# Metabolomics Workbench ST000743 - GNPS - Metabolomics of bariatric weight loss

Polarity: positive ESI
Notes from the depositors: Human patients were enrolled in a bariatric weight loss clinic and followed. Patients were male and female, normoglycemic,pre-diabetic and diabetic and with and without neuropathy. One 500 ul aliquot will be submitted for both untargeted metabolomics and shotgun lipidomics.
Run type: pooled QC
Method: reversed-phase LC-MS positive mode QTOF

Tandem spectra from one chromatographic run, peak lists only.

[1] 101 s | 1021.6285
ion 104.1067: 43
ion 496.3379: 129
ion 497.3425: 49
ion 498.3482: 101
ion 500.3785: 58
ion 518.3184: 691
ion 519.3037: 65
ion 519.3292: 131
ion 522.3516: 72
ion 523.3618: 66
ion 534.2941: 1000
ion 544.3367: 58
ion 1011.6578: 57
ion 1013.6500: 471
ion 1013.7261: 51
ion 1014.6863: 87
ion 1015.6481: 53
ion 1018.3825: 51

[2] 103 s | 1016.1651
ion 459.2497: 7
ion 496.3394: 36
ion 497.3520: 7
ion 518.3249: 38
ion 519.3231: 24
ion 520.3204: 13
ion 522.3579: 15
ion 544.3291: 9
ion 544.3551: 9
ion 755.4852: 8
ion 991.6644: 15
ion 991.7108: 10
ion 992.6540: 16
ion 992.6951: 11
ion 1013.6220: 14
ion 1013.6703: 12
ion 1013.7179: 7
ion 1016.1671: 1000

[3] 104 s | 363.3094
ion 89.0577: 211
ion 119.0855: 55
ion 133.0903: 116
ion 149.0333: 246
ion 177.1140: 101
ion 195.1197: 906
ion 242.9973: 118
ion 251.0433: 340
ion 281.1855: 1000
ion 285.1801: 85
ion 299.1866: 175
ion 305.2236: 132
ion 322.2134: 204
ion 328.2450: 343
ion 328.2691: 343
ion 345.2510: 281
ion 346.0134: 235
ion 363.3130: 656

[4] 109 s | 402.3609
ion 174.9724: 38
ion 282.1960: 16
ion 283.2620: 659
ion 301.1384: 41
ion 317.2879: 17
ion 319.2027: 23
ion 321.2346: 17
ion 342.1765: 23
ion 343.2015: 172
ion 353.2965: 36
ion 367.2644: 109
ion 367.2955: 30
ion 367.3285: 21
ion 385.2032: 19
ion 385.2281: 19
ion 385.2766: 25
ion 385.3052: 28
ion 402.3555: 1000

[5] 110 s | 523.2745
ion 86.0971: 44
ion 104.1074: 260
ion 105.1104: 77
ion 125.0002: 63
ion 166.0632: 24
ion 184.0733: 1000
ion 185.0763: 337
ion 258.1086: 33
ion 339.2896: 21
ion 340.2933: 75
ion 446.2753: 34
ion 505.3489: 735
ion 521.6987: 55

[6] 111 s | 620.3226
ion 104.1062: 27
ion 162.9473: 9
ion 184.0734: 42
ion 296.0533: 9
ion 319.1963: 7
ion 321.2172: 15
ion 341.1800: 9
ion 342.1947: 16
ion 441.2195: 8
ion 445.2042: 22
ion 457.2069: 39
ion 501.2303: 32
ion 504.2806: 57
ion 560.3093: 107
ion 560.3606: 6
ion 603.3377: 10
ion 618.3741: 13
ion 620.3231: 1000

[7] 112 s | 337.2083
ion 57.0782: 27
ion 59.0626: 1000
ion 89.0583: 117
ion 90.0653: 29
ion 109.0984: 22
ion 133.0822: 36
ion 134.0894: 26
ion 151.0964: 437
ion 152.0983: 234
ion 170.9963: 26
ion 211.0253: 25
ion 225.0443: 54
ion 239.0579: 35
ion 279.0938: 114
ion 319.1938: 691
ion 319.2738: 37
ion 319.3089: 46
ion 320.2906: 423

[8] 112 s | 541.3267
ion 104.1076: 54
ion 219.1762: 110
ion 225.1865: 34
ion 281.2431: 43
ion 281.2566: 35
ion 457.1995: 29
ion 470.4191: 42
ion 482.3577: 42
ion 483.3634: 258
ion 487.4242: 38
ion 504.3652: 48
ion 505.4281: 162
ion 506.4319: 116
ion 511.7888: 39
ion 523.4355: 334
ion 524.3956: 36
ion 524.4291: 41
ion 541.3326: 1000

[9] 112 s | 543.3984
ion 104.1075: 5
ion 220.1822: 9
ion 280.9924: 7
ion 483.2007: 21
ion 484.2581: 39
ion 485.2622: 19
ion 487.1626: 137
ion 487.2037: 8
ion 490.4450: 17
ion 508.4185: 15
ion 525.1706: 5
ion 525.3178: 8
ion 525.4019: 10
ion 525.4391: 10
ion 534.3200: 7
ion 543.4026: 1000

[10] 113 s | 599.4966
ion 59.0621: 58
ion 319.1939: 1000
ion 337.2044: 21
ion 470.2334: 26
ion 599.4902: 665

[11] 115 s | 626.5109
ion 59.0629: 76
ion 104.1057: 100
ion 105.1084: 53
ion 293.2058: 49
ion 295.2219: 163
ion 346.0148: 53
ion 463.2159: 191
ion 485.2613: 365
ion 485.2830: 63
ion 544.3412: 1000
ion 563.4711: 74
ion 566.2885: 50
ion 566.3116: 86
ion 573.4384: 125
ion 591.4631: 326
ion 609.2389: 103
ion 609.4496: 51
ion 609.4828: 274

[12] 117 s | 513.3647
ion 104.1074: 17
ion 105.1120: 10
ion 184.0730: 57
ion 185.0756: 38
ion 186.0804: 46
ion 187.0781: 8
ion 432.3952: 11
ion 442.3768: 13
ion 455.7115: 9
ion 457.1511: 413
ion 460.3805: 14
ion 460.3985: 9
ion 478.3927: 15
ion 478.4131: 10
ion 495.3561: 59
ion 496.4024: 35
ion 513.3645: 1000

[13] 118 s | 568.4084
ion 104.1070: 20
ion 184.0728: 108
ion 492.3464: 62
ion 510.3569: 1000
ion 568.4095: 159

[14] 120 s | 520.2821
ion 104.1060: 55
ion 171.1170: 50
ion 184.0722: 202
ion 227.0451: 38
ion 257.0544: 45
ion 258.1097: 24
ion 283.1127: 49
ion 313.1221: 236
ion 369.1897: 36
ion 447.1950: 435
ion 461.2497: 124
ion 461.2716: 23
ion 502.3245: 135
ion 502.3935: 50
ion 503.2585: 1000
ion 503.3291: 21
ion 503.4101: 29

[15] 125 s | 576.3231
ion 88.1132: 227
ion 119.0856: 45
ion 133.0644: 12
ion 263.1262: 22
ion 307.1216: 8
ion 397.1997: 20
ion 411.1875: 8
ion 433.1522: 11
ion 531.2722: 151
ion 558.4562: 7
ion 574.4885: 6
ion 576.3252: 1000

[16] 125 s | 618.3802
ion 88.1130: 269
ion 531.2747: 25
ion 616.4119: 12
ion 618.3775: 1000

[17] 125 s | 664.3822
ion 105.0715: 28
ion 184.0725: 35
ion 259.1653: 39
ion 265.1097: 29
ion 295.1175: 74
ion 471.2398: 35
ion 517.2229: 96
ion 527.2944: 59
ion 531.2668: 34
ion 535.2313: 129
ion 573.2845: 36
ion 591.2974: 46
ion 647.3588: 945
ion 664.3860: 1000

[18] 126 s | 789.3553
ion 259.2867: 23
ion 301.1409: 681
ion 455.1394: 230
ion 511.1975: 1000
ion 789.3494: 966

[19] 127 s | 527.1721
ion 89.0611: 10
ion 133.0858: 22
ion 177.1163: 13
ion 184.0752: 27
ion 186.0774: 20
ion 223.0522: 13
ion 224.0551: 11
ion 321.0287: 8
ion 327.2023: 30
ion 328.2050: 30
ion 397.0715: 11
ion 453.1355: 8
ion 454.1271: 109
ion 471.1118: 145
ion 509.1798: 11
ion 510.1916: 365
ion 510.4133: 39
ion 527.1708: 1000

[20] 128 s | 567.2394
ion 59.0628: 130
ion 319.2067: 9
ion 377.3394: 6
ion 495.4107: 11
ion 496.4291: 11
ion 508.3666: 47
ion 509.3789: 106
ion 532.4366: 33
ion 549.4554: 27
ion 550.4498: 29
ion 567.2403: 1000

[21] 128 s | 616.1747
ion 86.0733: 48
ion 337.2334: 7
ion 338.2255: 11
ion 498.1385: 13
ion 557.1645: 121
ion 557.2135: 5
ion 598.3890: 7
ion 614.2154: 14
ion 616.1787: 1000

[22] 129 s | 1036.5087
ion 119.0855: 32
ion 307.1187: 20
ion 397.1980: 63
ion 411.1849: 32
ion 531.2755: 1000
ion 548.3005: 522
ion 1036.5144: 479

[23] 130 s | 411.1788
ion 133.0634: 471
ion 133.0875: 72
ion 155.1113: 33
ion 180.1822: 48
ion 261.1096: 57
ion 277.1051: 44
ion 296.1881: 183
ion 310.1660: 492
ion 327.0845: 48
ion 351.1904: 33
ion 351.2146: 228
ion 351.2359: 50
ion 367.2145: 68
ion 393.2617: 141
ion 393.3303: 70
ion 394.3022: 35
ion 394.3583: 71
ion 411.1736: 1000

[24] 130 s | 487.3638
ion 149.0330: 7
ion 151.0553: 18
ion 217.0978: 81
ion 235.1096: 173
ion 263.1331: 10
ion 281.0712: 139
ion 406.3685: 7
ion 426.2508: 6
ion 427.2189: 7
ion 431.1738: 8
ion 434.3665: 8
ion 443.3116: 8
ion 444.2572: 10
ion 452.3962: 6
ion 469.2205: 9
ion 470.3851: 16
ion 485.8173: 6
ion 487.3601: 1000

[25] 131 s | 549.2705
ion 119.0859: 274
ion 120.0890: 113
ion 133.0646: 61
ion 134.0676: 20
ion 263.1287: 80
ion 264.1314: 67
ion 307.1194: 29
ion 308.1214: 30
ion 377.0928: 57
ion 397.2003: 41
ion 398.2064: 115
ion 411.1815: 25
ion 412.1853: 68
ion 433.1559: 30
ion 489.2148: 93
ion 531.2758: 35
ion 532.2786: 1000

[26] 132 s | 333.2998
ion 89.0612: 375
ion 91.0542: 126
ion 107.0879: 69
ion 119.0843: 145
ion 135.0755: 77
ion 151.0972: 896
ion 187.0971: 272
ion 235.1652: 203
ion 241.2689: 1000
ion 256.1675: 212
ion 323.2263: 357

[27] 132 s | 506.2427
ion 147.0202: 61
ion 241.0629: 24
ion 321.0306: 284
ion 377.0935: 880
ion 433.1564: 489
ion 489.2184: 1000
ion 506.2462: 314

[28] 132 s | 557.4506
ion 279.0858: 14
ion 301.1355: 29
ion 301.2145: 183
ion 372.2393: 19
ion 401.3365: 22
ion 437.2108: 73
ion 453.2275: 14
ion 468.3956: 25
ion 471.2578: 14
ion 497.2979: 31
ion 499.3561: 39
ion 521.4249: 15
ion 521.4537: 23
ion 522.4081: 28
ion 522.4275: 73
ion 539.4416: 36
ion 540.4391: 59
ion 557.4550: 1000

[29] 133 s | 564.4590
ion 283.1892: 65
ion 284.1878: 39
ion 339.2473: 43
ion 340.2555: 76
ion 397.3075: 111
ion 403.3645: 36
ion 411.3349: 44
ion 413.3494: 43
ion 415.3244: 186
ion 433.3317: 239
ion 493.4056: 106
ion 505.2385: 75
ion 505.2585: 182
ion 506.3591: 113
ion 511.4137: 158
ion 529.4293: 773
ion 547.3442: 32
ion 547.4366: 1000

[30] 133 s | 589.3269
ion 59.0627: 214
ion 531.2764: 15
ion 587.4508: 19
ion 589.3290: 1000
